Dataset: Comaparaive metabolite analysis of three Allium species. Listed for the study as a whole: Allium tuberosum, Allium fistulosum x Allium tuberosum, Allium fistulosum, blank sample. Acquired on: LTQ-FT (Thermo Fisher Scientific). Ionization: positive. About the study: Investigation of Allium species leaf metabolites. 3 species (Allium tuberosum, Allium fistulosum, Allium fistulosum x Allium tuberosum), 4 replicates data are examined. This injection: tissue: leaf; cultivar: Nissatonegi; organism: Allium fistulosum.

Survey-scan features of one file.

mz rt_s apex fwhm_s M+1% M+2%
782.591 2902 5.6e4 152 53 -
463.140 2902 5.0e4 5 - -
614.165 2902 1.6e4 11 - -
345.282 2902 1.4e4 6 - -
540.605 2903 2.3e4 94 - -
613.176 2903 1.4e4 24 - -
376.032 2905 5.5e4 30 - -
1123.721 2905 1.9e4 21 - -
601.437 2905 1.9e4 9 - -
538.141 2905 1.5e4 45 - -
541.283 2906 3.4e4 37 - -
1126.694 2906 2.0e4 93 - -
311.995 2906 1.8e4 42 - -
783.610 2906 1.6e4 45 - -
865.270 2906 1.5e4 32 - -
1013.312 2906 1.3e4 31 - -
811.923 2908 6.2e4 161 - -
249.206 2908 2.2e4 15 - -
630.203 2908 1.5e4 18 - -
810.874 2910 1.9e4 16 - -
540.147 2910 1.5e4 66 - -
593.149 2910 1.3e4 58 - -
686.450 2911 3.1e4 26 - -
701.400 2911 1.4e4 48 - -
651.413 2912 4.5e4 26 40 -
389.113 2912 2.6e4 32 - -
783.544 2912 2.5e4 10 - -
554.187 2912 1.9e4 21 - -
772.479 2914 4.1e4 10 - -
465.122 2914 1.4e4 25 - -
378.029 2915 4.9e4 43 - -
781.541 2915 3.6e4 9 - -
520.143 2915 2.7e4 12 - -
816.216 2915 1.6e4 33 - -
667.166 2915 1.6e4 52 - -
519.148 2915 1.4e4 16 - -
1067.245 2917 6.6e4 22 - -
1067.580 2917 3.9e4 23 - -
583.417 2917 2.9e4 24 - -
464.125 2917 2.6e4 24 - -
783.532 2917 1.6e4 45 - -
1079.561 2918 2.8e4 14 - -
810.887 2918 1.9e4 12 - -
818.416 2918 1.8e4 10 - -
556.166 2918 1.4e4 39 - -
1067.915 2920 1.8e4 16 - -
704.197 2920 1.6e4 13 - -
249.206 2920 1.6e4 6 - -
464.142 2920 1.4e4 52 - -
1066.243 2921 6.1e4 17 175 -
612.169 2921 5.5e4 308 - -
371.102 2921 4.0e4 52 - -
1102.671 2921 1.8e4 10 - -
376.028 2921 1.6e4 7 - -
1066.209 2921 1.4e4 13 135 -
539.148 2923 5.1e4 370 - -
309.998 2923 4.5e4 70 - -
1079.229 2923 2.7e4 20 - -
697.456 2923 2.4e4 9 - -
311.995 2924 1.7e4 29 - -
1079.894 2924 1.6e4 22 - -
810.453 2925 1.8e4 28 - -
537.160 2928 2.7e4 10 - -
569.192 2928 1.7e4 30 - -
394.334 2928 1.4e4 11 - -
378.029 2930 4.5e4 10 - -
554.169 2930 3.3e4 63 - -
266.233 2930 1.8e4 64 - -
464.125 2931 2.8e4 14 - -
818.918 2931 1.8e4 54 - -
965.255 2933 2.0e4 10 - -
787.504 2933 1.8e4 14 - -
937.593 2933 1.7e4 6 - -
445.121 2933 1.4e4 19 - -
236.185 2934 1.1e5 9 - -
650.442 2934 7.8e4 13 43 -
376.049 2934 1.8e4 7 - -
608.394 2935 3.9e4 13 31 -
610.296 2935 3.3e4 34 - -
470.358 2935 2.1e4 106 - -
702.230 2935 1.6e4 58 - -
463.126 2937 7.6e4 62 29 -
1390.851 2937 5.2e4 103 - -
1133.752 2937 1.7e4 41 - -
378.029 2938 5.3e4 13 - -
308.001 2938 4.1e4 26 - -
781.596 2938 1.7e4 71 - -
644.209 2938 1.6e4 34 - -
810.387 2940 2.4e4 16 - -
555.167 2940 1.4e4 20 - -
382.030 2941 3.1e4 33 - -
1139.696 2941 2.3e4 67 - -
816.218 2941 1.7e4 10 - -
1001.293 2941 1.3e4 14 - -
781.544 2943 7.0e4 92 - -
381.036 2943 4.9e4 19 - -
641.573 2943 1.8e4 31 - -
1102.671 2943 1.7e4 7 - -
465.122 2943 1.4e4 30 - -
705.213 2944 1.6e4 33 - -
481.158 2944 1.4e4 17 - -
336.327 2944 1.4e4 14 - -
595.157 2945 1.6e4 19 - -
465.135 2947 2.5e4 74 - -
541.275 2947 1.4e4 11 - -
609.314 2947 1.4e4 23 - -
575.107 2948 2.4e4 17 - -
627.380 2948 2.3e4 21 - -
687.186 2948 2.2e4 52 - -
389.113 2948 2.0e4 33 - -
925.276 2948 1.5e4 16 - -
810.840 2948 1.3e4 10 - -
757.577 2950 2.5e4 151 - -
1012.311 2950 1.7e4 29 - -
810.888 2951 2.2e4 34 - -
1392.860 2951 2.0e4 21 - -
1140.700 2951 1.9e4 44 - -
1389.842 2953 6.0e4 96 - -
1142.666 2953 2.5e4 126 - -
1364.777 2953 1.7e4 40 - -
553.264 2953 1.4e4 31 - -
660.426 2954 4.2e4 14 - -
756.573 2955 5.6e4 63 - -
376.045 2955 5.1e4 10 - -
702.473 2955 2.9e4 13 - -
698.560 2955 2.0e4 34 - -
791.251 2955 1.6e4 99 - -
556.182 2955 1.4e4 9 - -
236.184 2957 1.1e5 14 - -
519.132 2957 1.7e4 14 - -
818.919 2957 1.6e4 17 - -
816.219 2957 1.6e4 13 - -
782.529 2958 4.0e4 4 74 -
781.578 2958 3.7e4 44 - -
810.874 2958 2.5e4 24 - -
1495.784 2958 2.5e4 51 - -
1123.757 2958 1.8e4 37 - -
702.184 2958 1.8e4 16 - -
780.592 2960 3.0e4 99 - -
1124.725 2960 1.5e4 37 - -
371.102 2961 3.4e4 19 - -
796.554 2961 2.4e4 7 - -
780.526 2963 8.5e4 92 - -
1388.839 2963 7.3e4 93 - -
463.138 2963 5.4e4 14 - -
464.125 2963 2.5e4 33 - -
757.545 2964 4.5e4 118 - -
521.137 2965 3.4e4 140 - -
864.272 2965 2.2e4 61 - -
540.147 2965 1.6e4 33 - -
744.194 2965 1.3e4 13 - -
1391.856 2967 3.2e4 99 64 -
609.313 2967 1.5e4 16 - -
538.142 2968 1.5e4 43 - -
1388.781 2968 1.5e4 17 - -
382.030 2970 3.5e4 29 - -
1226.706 2970 2.3e4 39 - -
1140.701 2970 1.6e4 14 - -
409.274 2970 1.4e4 13 - -
756.541 2971 9.5e4 155 - -
1092.846 2971 2.5e4 26 - -
644.209 2971 2.0e4 27 - -
249.206 2971 1.9e4 66 - -
739.513 2971 1.4e4 24 - -
602.420 2973 4.9e4 23 31 -
1147.054 2973 1.7e4 10 - -
889.239 2973 1.6e4 29 - -
756.488 2973 1.6e4 24 - -
1389.780 2973 1.4e4 41 - -
1225.704 2975 2.4e4 42 - -
600.403 2975 1.4e4 33 - -
463.125 2977 6.5e4 19 - -
480.159 2977 2.9e4 53 - -
756.587 2977 2.3e4 106 - -
617.423 2978 8.8e4 27 41 -
781.531 2978 3.9e4 13 - -
601.448 2978 2.2e4 19 - -
602.441 2978 2.2e4 19 - -
311.995 2978 1.7e4 20 - -
583.417 2981 1.0e5 11 47 -
1110.631 2983 3.5e4 29 128 -
756.516 2983 1.9e4 10 - -
783.561 2984 4.9e4 44 - -
599.401 2984 3.6e4 33 - -
630.182 2984 1.3e4 21 - -
236.185 2985 9.7e4 7 - -
600.423 2985 2.3e4 31 - -
378.029 2988 5.0e4 17 - -
381.036 2988 4.8e4 37 - -
712.539 2988 1.8e4 20 - -
649.127 2988 1.8e4 43 - -
236.181 2990 1.5e4 22 - -
465.122 2990 1.4e4 6 - -
463.138 2991 4.8e4 26 - -
464.125 2991 2.0e4 11 - -
1365.840 2993 5.5e4 142 - -
1139.695 2993 2.7e4 66 74 -
628.208 2993 2.0e4 23 - -
695.439 2993 1.8e4 19 - -
778.540 2993 1.4e4 16 - -
